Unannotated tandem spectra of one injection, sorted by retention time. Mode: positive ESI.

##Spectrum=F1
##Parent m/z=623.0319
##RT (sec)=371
# m/e	RA
289.9318	4
290.9180	5
291.9286	4
331.9436	8
351.9521	10
393.9633	18
413.9712	10
415.9648	14
455.9813	19
457.9823	6
475.9902	22
477.9857	32
540.0038	96
541.0059	9
558.0151	33
559.0217	6
623.0327	100

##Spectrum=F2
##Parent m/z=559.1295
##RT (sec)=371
# m/e	RA
223.0456	1
225.0465	1
357.0586	3
559.1291	100

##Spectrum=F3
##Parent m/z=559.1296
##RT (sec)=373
# m/e	RA
223.0464	2
224.0483	2
225.0434	2
227.0233	2
268.9855	1
283.0373	1
285.0017	1
285.9992	1
286.9939	1
299.0517	1
300.0497	1
301.0471	2
301.2003	1
355.0576	2
357.0573	4
358.0605	1
373.0919	1
559.1290	100

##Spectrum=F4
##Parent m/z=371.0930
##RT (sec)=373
# m/e	RA
73.0148	21
149.0224	10
150.0208	7
167.0356	11
266.9840	73
267.9902	9
268.9650	28
269.9633	9
281.0392	20
282.0410	8
283.0186	18
284.9971	100
285.9965	23
286.9940	16
299.0489	56
300.0472	11
301.0498	10
355.0568	9

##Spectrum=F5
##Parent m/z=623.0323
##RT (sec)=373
# m/e	RA
329.9498	6
331.9428	7
351.9504	7
353.9468	4
393.9636	19
413.9692	11
415.9682	9
455.9833	14
475.9905	15
477.9860	30
478.9799	5
540.0040	74
541.0067	8
558.0149	24
623.0310	100

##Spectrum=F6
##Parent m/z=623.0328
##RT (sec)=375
# m/e	RA
331.9426	7
351.9491	8
373.9552	4
393.9633	16
395.9603	4
413.9716	11
415.9680	10
455.9802	12
475.9883	16
477.9837	30
540.0038	79
541.0037	7
558.0150	26
623.0318	100

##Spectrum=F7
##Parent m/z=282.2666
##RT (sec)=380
# m/e	RA
95.0567	74
102.0647	68
109.0741	36
240.2531	100
254.2369	36
282.2687	44

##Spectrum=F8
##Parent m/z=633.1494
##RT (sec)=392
# m/e	RA
123.0148	3
156.9638	3
176.0101	2
176.0446	2
184.9598	2
189.0275	2
225.0252	2
301.0476	2
334.9878	3
357.0544	3
631.4338	3
631.4844	3
633.1491	100

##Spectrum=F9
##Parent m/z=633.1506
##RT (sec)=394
# m/e	RA
223.0468	3
225.0331	1
242.9247	1
283.0357	1
284.9931	1
285.9971	1
299.0514	1
301.0599	1
343.0085	1
355.0635	2
356.0604	2
357.0566	4
358.0609	2
359.0234	1
359.1165	1
361.0078	1
373.0858	1
633.1498	100

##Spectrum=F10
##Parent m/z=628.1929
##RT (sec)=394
# m/e	RA
73.0164	12
207.0137	9
223.0470	59
224.0478	13
225.0298	22
281.0381	13
284.9977	29
286.9936	7
299.0498	35
300.0499	10
341.0075	11
355.0609	100
356.0592	43
357.0593	21
359.0204	26
371.0918	32
373.0825	11
429.0855	11

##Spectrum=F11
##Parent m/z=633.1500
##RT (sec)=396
# m/e	RA
223.0484	1
224.0480	2
225.0270	3
227.0250	2
284.9959	2
286.0016	1
286.9967	3
299.0548	2
300.0556	2
301.0473	2
355.0620	3
356.0600	3
357.0578	7
361.0129	2
372.0923	1
373.0970	1
631.4272	1
633.1498	100

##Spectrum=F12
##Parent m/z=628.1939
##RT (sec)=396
# m/e	RA
73.0159	12
223.0466	54
224.0467	14
225.0258	19
266.9822	10
281.0414	17
282.0400	10
284.9951	34
286.0029	11
299.0502	48
300.0502	21
355.0614	100
356.0594	37
357.0605	20
359.0179	37
360.0213	16
371.0927	14
429.0769	14

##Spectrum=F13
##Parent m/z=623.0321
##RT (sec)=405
# m/e	RA
269.9235	6
289.9319	5
311.9355	4
331.9445	9
333.9417	4
351.9508	8
353.9461	6
393.9637	22
413.9702	16
415.9673	10
455.9814	19
457.9753	4
475.9890	20
477.9863	37
540.0037	83
541.0067	12
558.0148	32
623.0312	100

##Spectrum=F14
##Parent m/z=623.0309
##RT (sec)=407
# m/e	RA
125.9674	4
289.9327	4
291.9268	4
331.9458	9
351.9507	6
353.9481	4
393.9645	13
413.9688	7
415.9678	8
455.9803	14
457.9738	4
475.9875	19
477.9860	33
540.0028	77
541.0039	8
558.0134	22
623.0317	100

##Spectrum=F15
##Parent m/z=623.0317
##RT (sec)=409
# m/e	RA
287.9354	4
289.9306	5
290.9178	4
331.9417	6
351.9508	8
373.9569	4
393.9663	14
413.9706	8
415.9626	7
455.9838	14
457.9746	4
475.9886	17
477.9825	34
540.0056	87
541.0054	7
558.0156	23
623.0317	100

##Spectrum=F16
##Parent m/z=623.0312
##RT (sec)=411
# m/e	RA
289.9309	5
329.9460	4
331.9446	11
351.9499	6
373.9551	4
393.9631	23
413.9720	13
415.9636	13
455.9809	16
457.9782	6
475.9910	20
477.9864	38
478.9760	4
540.0033	93
541.0060	8
558.0147	35
623.0319	100

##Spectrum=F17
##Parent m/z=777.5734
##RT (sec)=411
# m/e	RA
176.0446	6
179.0127	4
363.1798	3
365.0990	4
437.1865	4
777.5721	100

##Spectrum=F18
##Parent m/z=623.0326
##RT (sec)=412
# m/e	RA
125.9674	4
289.9301	5
290.9173	4
331.9417	9
333.9381	4
351.9509	5
353.9475	4
373.9579	4
393.9633	16
413.9727	11
415.9656	10
455.9818	14
475.9912	17
477.9860	32
540.0043	83
541.0052	8
558.0146	26
623.0315	100

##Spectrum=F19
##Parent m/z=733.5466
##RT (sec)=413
# m/e	RA
164.0671	5
188.0083	9
731.5435	7
733.5459	100

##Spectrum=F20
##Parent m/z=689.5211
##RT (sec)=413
# m/e	RA
184.8714	2
197.0586	3
346.8699	4
357.0584	3
588.4861	2
686.4410	6
687.4383	3
689.5176	100

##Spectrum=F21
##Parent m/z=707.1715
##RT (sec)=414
# m/e	RA
171.0389	2
176.0425	2
184.8678	2
184.9573	2
224.0482	2
225.0348	2
266.9846	2
299.0500	2
301.0474	2
355.0637	4
356.0591	2
357.0643	5
359.0247	3
361.0211	3
365.1010	2
373.0869	2
705.5009	3
707.1719	100

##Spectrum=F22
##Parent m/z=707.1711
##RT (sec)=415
# m/e	RA
223.0485	2
225.0471	1
283.0350	1
286.9933	1
299.0508	2
300.0523	1
301.0403	1
341.0114	1
355.0597	2
356.0603	3
357.0590	3
358.0591	1
359.0210	2
360.0278	1
361.0183	1
373.0950	1
705.5063	1
707.1699	100

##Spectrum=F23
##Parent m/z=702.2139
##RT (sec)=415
# m/e	RA
223.0475	54
225.0266	30
266.9861	11
281.0391	20
284.9984	34
297.0733	13
299.0497	52
300.0483	12
341.0081	23
355.0619	100
356.0631	46
357.0582	24
359.0209	55
360.0195	18
371.0921	35
372.0928	15
429.0822	30
431.0852	13

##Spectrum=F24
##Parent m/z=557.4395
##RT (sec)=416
# m/e	RA
176.0121	2
176.0423	2
184.9573	4
283.2482	4
555.4274	4
557.4381	100

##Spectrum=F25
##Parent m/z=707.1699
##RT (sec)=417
# m/e	RA
137.1079	3
223.0455	4
355.0656	4
357.0579	4
361.0190	4
365.0958	3
607.3831	3
705.5059	12
707.1712	100

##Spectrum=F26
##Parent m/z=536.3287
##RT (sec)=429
# m/e	RA
105.0444	6
253.0272	46
254.0297	7
281.2816	6
282.2670	30
283.2701	7
299.2981	9
309.0935	70
310.0955	16
327.1079	6
365.0945	16
365.1581	100
366.1633	27
383.1694	9
421.2244	21
497.2780	5
499.2716	61
500.2740	6

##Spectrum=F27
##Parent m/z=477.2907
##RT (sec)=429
# m/e	RA
135.0564	5
147.0952	13
176.0461	5
184.9588	11
251.0334	15
253.0275	100
254.0297	15
271.0424	6
309.0955	68
310.1030	9
327.1053	5
365.1035	6
365.1595	51
366.1636	17
475.4070	7

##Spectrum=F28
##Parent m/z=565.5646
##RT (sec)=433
# m/e	RA
184.8712	5
184.9589	6
281.2830	21
282.2669	100
283.2713	16
299.2942	22
300.2954	12
309.3156	18
310.3002	95
311.3027	13
327.3280	24
562.3937	5
563.3868	4
565.5649	5

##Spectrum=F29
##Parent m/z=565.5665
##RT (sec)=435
# m/e	RA
281.2830	20
282.2671	100
283.2704	24
299.2932	28
309.3161	17
310.3004	98
311.3025	29
327.3269	28
328.3367	9
563.3680	7
565.5615	11

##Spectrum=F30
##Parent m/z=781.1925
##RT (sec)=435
# m/e	RA
223.0490	3
225.0282	2
226.0293	2
253.1238	2
281.0351	2
301.0505	3
355.0569	3
357.0555	7
358.0566	2
360.0190	3
365.0928	3
373.0848	2
431.0882	2
687.6309	2
777.5703	4
779.4900	3
779.5697	3
781.1895	100

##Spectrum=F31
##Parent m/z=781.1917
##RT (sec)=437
# m/e	RA
223.0478	2
225.0372	2
266.9901	1
299.0510	3
300.0517	2
301.0475	2
355.0628	6
356.0585	4
357.0590	6
359.0183	3
361.0195	2
371.0925	2
372.0923	3
373.0861	2
429.0847	3
430.0852	1
431.0774	1
781.1901	100

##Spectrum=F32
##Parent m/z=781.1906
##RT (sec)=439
# m/e	RA
162.0281	7
184.9573	7
190.8800	5
291.9729	5
341.1476	5
355.0674	8
356.0579	13
357.0641	8
365.0853	8
777.5723	13
781.1893	100

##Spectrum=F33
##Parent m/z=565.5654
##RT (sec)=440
# m/e	RA
281.2831	16
282.2667	100
283.2686	17
299.2930	23
300.2976	5
309.3151	18
310.3004	82
311.3026	23
327.3283	24
328.3290	5
565.5640	6

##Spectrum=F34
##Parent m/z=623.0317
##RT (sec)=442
# m/e	RA
125.9676	5
282.2645	6
289.9336	6
310.3004	5
331.9452	6
333.9393	5
351.9529	8
393.9630	18
413.9705	9
415.9653	9
455.9799	13
457.9784	9
475.9866	17
477.9868	33
540.0038	82
541.0068	10
558.0153	31
623.0317	100

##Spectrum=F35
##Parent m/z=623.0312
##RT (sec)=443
# m/e	RA
125.9647	4
269.9220	4
282.2691	4
289.9337	4
331.9426	6
393.9607	12
395.9585	5
413.9731	12
415.9677	7
455.9830	14
475.9919	12
477.9818	23
478.9774	3
540.0015	75
540.9988	6
558.0136	21
620.4040	3
623.0321	100

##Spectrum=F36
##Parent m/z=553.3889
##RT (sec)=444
# m/e	RA
184.8676	6
223.0716	5
263.1814	6
313.1688	100
314.1737	17
315.1642	11
336.2233	5
550.6321	50
551.2460	6
551.2966	6
551.3535	96
551.6274	21
553.3887	48

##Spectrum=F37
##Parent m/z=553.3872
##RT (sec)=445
# m/e	RA
313.1693	100
314.1729	13
550.6311	24
551.3521	41
551.6304	13
553.3860	28

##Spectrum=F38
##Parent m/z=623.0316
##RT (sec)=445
# m/e	RA
274.9203	4
289.9324	6
290.9144	6
331.9419	8
351.9520	7
353.9467	6
393.9655	17
413.9730	10
415.9635	14
455.9803	21
457.9780	7
475.9872	27
477.9850	37
478.9872	5
540.0028	97
558.0153	21
559.0190	5
623.0318	100

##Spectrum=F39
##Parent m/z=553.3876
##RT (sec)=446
# m/e	RA
80.9171	5
123.0181	5
176.0473	6
184.9629	5
207.0800	5
295.0810	5
313.1689	100
314.1697	11
315.1741	6
365.0959	5
550.6271	54
551.2507	7
551.3529	63
551.6323	33
553.3913	38

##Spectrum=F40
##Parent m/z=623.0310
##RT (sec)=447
# m/e	RA
289.9316	5
290.9164	5
331.9421	9
373.9582	5
393.9625	14
395.9598	5
413.9694	13
415.9633	9
455.9821	16
457.9805	7
475.9879	24
477.9840	30
540.0057	82
541.0053	13
558.0141	26
623.0298	100

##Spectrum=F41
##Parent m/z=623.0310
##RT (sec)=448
# m/e	RA
248.9641	4
287.9355	4
289.9276	5
290.9153	4
309.9379	4
331.9443	11
351.9470	7
393.9638	12
413.9728	12
415.9677	13
455.9832	17
475.9892	14
477.9853	28
540.0048	74
541.0049	7
558.0150	18
623.0305	100

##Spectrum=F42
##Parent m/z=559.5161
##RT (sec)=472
# m/e	RA
190.0242	7
218.0634	5
297.1173	4
459.3728	4
557.4387	25
557.4889	6
559.5175	100

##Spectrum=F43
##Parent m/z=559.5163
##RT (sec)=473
# m/e	RA
80.9180	5
123.0142	4
132.9628	5
184.9597	11
204.0449	4
226.9350	4
242.9269	4
365.0967	5
557.4355	18
559.5134	100

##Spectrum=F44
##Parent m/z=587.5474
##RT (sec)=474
# m/e	RA
111.0168	3
165.0687	3
176.0434	4
177.0425	3
181.0635	5
184.9598	4
186.9785	3
204.0494	4
295.1401	3
365.0897	9
445.4091	3
527.1548	5
528.1615	3
585.4950	4
587.5465	100

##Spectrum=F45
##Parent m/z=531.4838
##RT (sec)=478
# m/e	RA
162.0281	6
176.0075	3
176.0439	4
184.9595	17
225.0154	3
365.0983	28
366.1061	5
529.3661	8
529.3994	7
531.4847	100

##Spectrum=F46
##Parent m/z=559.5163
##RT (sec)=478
# m/e	RA
80.9208	4
176.0441	6
183.0427	4
184.9597	6
195.0772	4
365.0978	5
557.4333	14
557.4811	7
559.5153	100

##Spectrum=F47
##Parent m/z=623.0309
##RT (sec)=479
# m/e	RA
125.9665	10
162.0298	8
329.9519	9
331.9423	8
351.9472	8
393.9650	20
413.9716	8
415.9638	8
455.9822	19
457.9797	8
475.9908	20
477.9838	34
540.0027	98
540.9991	15
558.0226	32
620.4356	14
621.4294	11
623.0287	100

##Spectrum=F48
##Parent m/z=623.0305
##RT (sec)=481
# m/e	RA
162.0293	5
184.9618	13
289.9254	7
291.9317	5
311.9317	6
353.9533	7
393.9620	21
413.9683	11
415.9673	9
455.9890	16
457.9771	6
475.9899	17
477.9865	19
478.9810	6
540.0065	68
541.0070	10
558.0206	23
623.0295	100

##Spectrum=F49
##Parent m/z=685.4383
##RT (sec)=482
# m/e	RA
80.9189	6
176.0465	8
184.9580	10
202.0222	5
365.0952	8
437.1908	5
479.2635	5
683.4382	100
683.6275	7
685.4374	81

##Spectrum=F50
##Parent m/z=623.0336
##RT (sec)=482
# m/e	RA
176.0093	6
243.9250	7
287.9358	6
289.9273	7
351.9488	17
365.1008	8
393.9661	15
413.9676	13
415.9655	16
455.9847	19
457.9843	9
475.9930	20
477.9849	37
540.0028	97
541.0052	13
558.0128	28
620.4460	10
623.0325	100

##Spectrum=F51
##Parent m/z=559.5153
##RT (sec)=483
# m/e	RA
80.9183	6
82.9141	6
131.0462	5
132.9611	6
137.0329	5
164.9906	6
175.0169	5
176.0419	6
184.9623	15
557.4365	29
559.5151	100

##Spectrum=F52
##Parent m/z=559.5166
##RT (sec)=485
# m/e	RA
162.0274	6
176.0475	7
184.8712	6
184.9607	13
205.0521	4
329.1400	5
441.2764	4
557.4417	22
559.5140	100

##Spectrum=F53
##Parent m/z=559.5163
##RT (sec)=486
# m/e	RA
176.0446	5
184.8683	7
184.9623	5
193.0748	5
557.4396	32
559.5159	100

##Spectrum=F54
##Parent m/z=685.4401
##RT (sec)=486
# m/e	RA
80.9188	7
137.0739	5
184.9613	6
192.9872	5
200.8422	6
342.1911	5
365.0942	14
627.5500	6
683.4356	86
683.5117	6
683.6347	8
685.4411	100

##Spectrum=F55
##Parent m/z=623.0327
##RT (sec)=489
# m/e	RA
184.9616	10
331.9401	7
365.0927	6
393.9676	11
413.9730	7
415.9620	14
437.1973	6
455.9789	15
475.9894	16
477.9869	33
478.9904	5
540.0050	79
541.0067	7
558.0130	34
619.4230	6
620.4465	6
621.4275	8
623.0308	100

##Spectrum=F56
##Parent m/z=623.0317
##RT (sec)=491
# m/e	RA
107.9419	6
162.0286	8
269.9447	6
274.9171	7
331.9404	7
351.9525	10
393.9632	10
413.9669	8
415.9802	7
455.9925	17
475.9955	11
477.9861	34
540.0031	63
541.0073	12
558.0129	20
620.4446	13
621.4219	9
623.0312	100

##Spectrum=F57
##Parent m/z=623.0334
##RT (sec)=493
# m/e	RA
184.9619	11
351.9528	14
373.9565	9
393.9686	15
413.9679	17
415.9715	12
455.9789	13
457.9794	7
475.9903	26
477.9881	44
540.0046	100
541.0085	12
558.0178	18
619.4281	8
620.4334	9
621.3746	8
621.4279	7
623.0319	99

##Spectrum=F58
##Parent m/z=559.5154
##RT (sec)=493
# m/e	RA
160.0138	3
176.0076	4
176.0443	11
184.9604	14
218.9653	4
557.4341	15
559.5166	100

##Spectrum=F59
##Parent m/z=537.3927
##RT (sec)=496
# m/e	RA
134.9889	3
160.9961	4
176.0445	9
184.8680	5
184.9617	17
191.0463	3
193.0256	6
204.0442	4
256.2489	5
281.2903	3
282.2681	25
311.2867	5
365.0979	5
366.1058	4
499.2667	7
537.3924	100

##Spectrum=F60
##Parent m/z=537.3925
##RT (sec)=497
# m/e	RA
105.0432	4
132.9638	4
162.0286	5
176.0425	3
181.0667	5
184.9604	6
237.0953	3
252.9588	3
282.2667	21
283.2653	6
299.2924	4
307.1406	3
309.0952	3
309.1529	3
325.1529	3
352.0764	3
365.0977	4
537.3932	100

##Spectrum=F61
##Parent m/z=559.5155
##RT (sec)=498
# m/e	RA
162.0265	4
163.0341	4
184.9566	12
195.9742	4
198.9770	3
365.1048	4
557.3564	6
557.4327	20
559.5168	100

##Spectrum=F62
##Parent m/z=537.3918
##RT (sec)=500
# m/e	RA
105.0416	2
133.9957	3
162.0287	2
176.0459	2
184.8731	1
184.9572	4
256.2480	1
281.2878	2
282.2666	9
283.2776	2
299.2960	3
309.0887	1
365.0939	2
365.1610	2
499.2697	2
535.2755	2
535.3116	2
537.3907	100

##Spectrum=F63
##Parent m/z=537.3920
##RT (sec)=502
# m/e	RA
133.9942	6
162.0316	13
176.0450	13
184.9611	18
218.0587	5
242.9233	5
251.1124	4
256.2485	6
281.2870	4
282.2682	33
283.2705	7
299.2983	6
311.2814	5
499.2740	9
534.3437	4
535.2299	6
537.3925	100

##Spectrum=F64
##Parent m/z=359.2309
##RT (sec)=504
# m/e	RA
184.9609	6
359.2306	100

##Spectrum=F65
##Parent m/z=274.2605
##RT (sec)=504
# m/e	RA
88.0476	14
106.0577	5
212.2219	6
218.0610	5
256.2464	14
274.2617	100

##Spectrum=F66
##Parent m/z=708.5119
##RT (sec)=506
# m/e	RA
176.0468	8
184.9604	16
269.1216	5
338.0137	7
439.2011	20
440.2022	6
495.2632	93
496.2644	21
551.3262	90
552.3311	40
607.3892	100
608.3951	46
609.3952	13
663.4578	72
664.4534	27
665.4520	6
705.5113	15
708.5144	9

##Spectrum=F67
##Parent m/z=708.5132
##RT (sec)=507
# m/e	RA
161.9949	5
439.1972	19
495.2646	81
496.2674	33
497.2531	6
551.3267	100
552.3300	41
553.3283	10
607.3899	97
608.3954	51
609.3923	12
647.5056	6
663.4554	75
664.4587	45
665.4604	13
705.5107	9
706.4936	5
708.5146	5

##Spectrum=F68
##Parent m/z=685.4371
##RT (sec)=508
# m/e	RA
683.4349	5
685.4363	100

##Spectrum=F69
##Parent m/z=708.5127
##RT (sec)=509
# m/e	RA
176.0482	6
184.9603	5
439.2017	11
495.2619	66
496.2646	19
497.2651	4
551.3262	100
552.3306	43
553.3300	12
607.3878	74
608.3921	32
663.4551	64
664.4588	34
665.4679	8
705.5062	5

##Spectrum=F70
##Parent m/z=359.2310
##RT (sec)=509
# m/e	RA
176.0424	18
184.8691	5
184.9619	9
357.2516	5
359.2314	100

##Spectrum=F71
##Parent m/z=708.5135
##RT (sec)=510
# m/e	RA
439.2000	18
495.2634	82
496.2655	32
497.2619	5
551.3264	100
552.3289	47
553.3293	7
607.3912	86
608.3923	35
609.3957	9
663.4559	73
664.4561	41
665.4592	10

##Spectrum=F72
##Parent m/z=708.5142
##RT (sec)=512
# m/e	RA
107.9401	6
123.0156	8
176.0448	9
439.1980	11
440.2022	11
495.2622	80
496.2626	31
497.2677	8
551.3278	96
552.3291	45
607.3915	100
608.3927	44
609.3900	7
663.4563	74
664.4590	33
665.4642	9
705.4738	5
705.5179	5

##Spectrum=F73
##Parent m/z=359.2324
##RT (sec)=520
# m/e	RA
176.0467	17
184.9604	11
357.1953	5
357.2509	8
359.2301	100

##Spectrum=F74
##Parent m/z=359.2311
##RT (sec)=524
# m/e	RA
164.9915	5
184.9637	10
359.2318	100

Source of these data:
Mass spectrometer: impact HD
Study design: Amycolatopsis sp. AA4 was grown on ISP2 agar and extracted to profile its metabolites by LC-MS/MS. Culture extracts are run alongside uninoculated medium controls, analysis blanks and pooled QC samples.
Sample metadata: method: C18 reversed phase, positive ESI, Q-TOF (impact HD); run type: blank
Data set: Amycolatopsis sp AA4 - small dataset
